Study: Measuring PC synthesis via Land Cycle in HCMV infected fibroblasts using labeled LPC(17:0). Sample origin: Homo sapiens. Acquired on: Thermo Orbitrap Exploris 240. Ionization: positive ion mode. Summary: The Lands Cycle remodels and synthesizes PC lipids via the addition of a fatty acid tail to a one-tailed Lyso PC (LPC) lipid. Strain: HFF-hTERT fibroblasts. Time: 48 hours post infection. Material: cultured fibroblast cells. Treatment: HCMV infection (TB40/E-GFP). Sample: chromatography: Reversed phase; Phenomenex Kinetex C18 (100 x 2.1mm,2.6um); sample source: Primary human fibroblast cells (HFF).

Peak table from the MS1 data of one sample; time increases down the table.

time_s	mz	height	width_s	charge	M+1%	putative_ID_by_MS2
503	816.6926	2.0e6	11	-	-
503	798.6370	1.3e6	21	1	55	PC O-38:3, C46H88NO7P [M+H]+
504	642.5663	9.1e6	5	1	39	C38H76NO6+
504	726.6600	5.6e6	5	1	50
504	647.5217	2.5e6	5	1	37
504	481.4250	1.2e6	6	1	35	C30H57O4+
504	903.6520	1.1e6	13	1	60
504	712.6442	1.1e6	5	1	42
505	840.6463	4.8e6	15	1	55
505	800.6155	1.1e6	7	-	-	C45H87NO8P+
505	602.5869	1.6e6	7	1	33	C40H76NO2+
505	620.5973	8.8e5	7	1	39
506	551.5033	2.2e6	4	1	33	C35H67O4+
506	591.4956	1.3e6	5	1	39
506	670.6339	8.1e5	4	1	40
509	662.6079	3.2e6	5	1	42	C42H80NO4+
509	758.2210	2.4e6	4	1	66
510	839.6988	1.2e6	12	1	53
510	782.6051	1.0e6	6	1	48	C45H85NO7P+
510	789.6848	8.3e5	9	1	47	C45H93N2O6P [M+H]+
511	617.5113	8.7e5	5	1	36
511	612.5559	8.5e5	5	1	51
512	866.6623	1.1e6	15	1	64
512	774.6368	9.8e5	16	1	49	PC O-36:1, C44H88NO7P [M+H]+
513	628.6023	5.5e6	5	1	43	C42H78NO2+
513	646.6130	4.2e6	5	1	49	C42H79NO3 [M+H]+
513	668.5948	2.3e6	5	1	41
513	747.7333	1.2e6	4	1	42
514	801.6836	2.5e6	12	1	46
515	816.6472	2.7e6	16	1	53
515	724.5271	7.4e5	5	1	45	C41H75NO7P+
517	834.6783	5.6e6	4	1	56
517	812.6966	5.5e6	4	1	50
517	794.6860	1.1e6	4	1	49	C48H93NO8 [M+H-H2O]+
518	827.6991	1.1e6	15	1	52
518	698.2545	8.0e5	4	1	50
519	593.5978	5.4e6	4	1	41	C38H77N2O2+
519	616.6024	1.5e6	5	1	45	C41H78NO2+
519	694.7180	1.2e6	4	1	50
519	634.6131	1.0e6	4	1	43	Cer 41:2;O2, C41H79NO3 [M+H]+
523	842.6625	1.6e6	14	1	56	C48H92NO8P [M+H]+
528	815.6990	2.1e7	12	1	54
529	604.6025	5.6e6	5	1	42	C40H78NO2+
529	622.6130	3.5e6	4	1	43	Cer 40:1;O2, C40H79NO3 [M+H]+
529	837.6808	2.9e6	12	1	54	C47H95N2O6P [M+Na]+
529	644.5948	2.4e6	4	1	38
529	723.7333	9.1e5	5	1	44
531	642.5663	1.4e7	6	1	41
531	647.5217	4.0e6	5	1	42
531	453.3938	2.5e6	5	1	29	C28H53O4+
532	726.6600	9.2e6	6	1	51
532	481.4251	1.9e6	5	1	36	C30H57O4+
532	712.6444	1.8e6	6	1	43
532	832.2395	1.3e6	4	1	80
532	684.6130	1.3e6	6	1	51
532	630.6178	2.3e7	4	1	47	C42H80NO2+
532	648.6284	1.8e7	4	1	48	Cer 42:2;O2, C42H81NO3 [M+H]+
532	670.6102	9.1e6	4	1	46
532	749.7484	4.8e6	4	1	50
532	841.7143	1.6e6	13	1	61	C49H98N2O6P+
532	674.6241	1.3e6	4	1	45
532	735.7331	9.0e5	4	1	48
532	696.6059	8.1e5	4	1	41
533	775.7443	1.2e6	5	1	61
533	868.6779	8.1e5	16	1	58	PC 42:3, C50H94NO8P [M+H]+
535	579.5344	1.2e7	4	1	42	C37H72O5 [M+H-H2O]+
535	619.5268	6.8e6	4	1	40
535	698.6650	4.4e6	4	1	46
535	614.5714	3.9e6	4	1	43
539	640.5872	8.2e5	4	1	38
540	675.5529	1.2e6	6	1	46
541	670.5979	4.5e6	7	1	46
541	754.6912	2.8e6	6	1	49	C46H92NO6+
541	632.6338	9.8e5	5	1	43
542	650.6444	1.2e6	5	1	41
543	618.6181	1.4e6	5	1	52	C41H80NO2+
543	636.6288	9.9e5	5	1	45	C41H82NO3+
551	906.2580	7.4e5	4	1	76
552	870.6934	7.6e5	19	-	-	C50H97NO8P+
556	632.6334	1.6e7	4	1	46	C42H82NO2+
556	650.6442	1.2e7	4	1	49	Cer 42:1;O2, C42H83NO3 [M+H]+
556	672.6261	7.2e6	4	1	46
556	751.7642	3.3e6	4	1	51
556	777.7603	9.4e5	4	1	46
556	676.6400	8.6e5	4	1	40
559	658.6493	1.2e6	4	1	48	C44H84NO2+
559	676.6594	1.1e6	5	1	48
560	670.5976	9.1e6	6	1	44
560	754.6910	5.6e6	5	1	53
560	675.5527	2.3e6	5	1	45
560	740.6756	1.0e6	6	1	48
560	481.4250	1.0e6	5	1	28	C30H57O4+
560	712.6444	8.0e5	6	1	47
561	509.4562	9.3e5	5	1	31	C32H61O4+
563	607.5654	3.0e7	4	1	45	C39H75O4+
563	647.5579	1.6e7	4	1	42
563	642.6026	1.1e7	4	1	40	DG 36:0, C39H76O5 [M+NH4]+
563	726.6962	1.1e7	4	1	50
563	341.3049	2.8e6	4	1	20	C21H41O3+
563	1272.1275	1.9e6	3	1	91
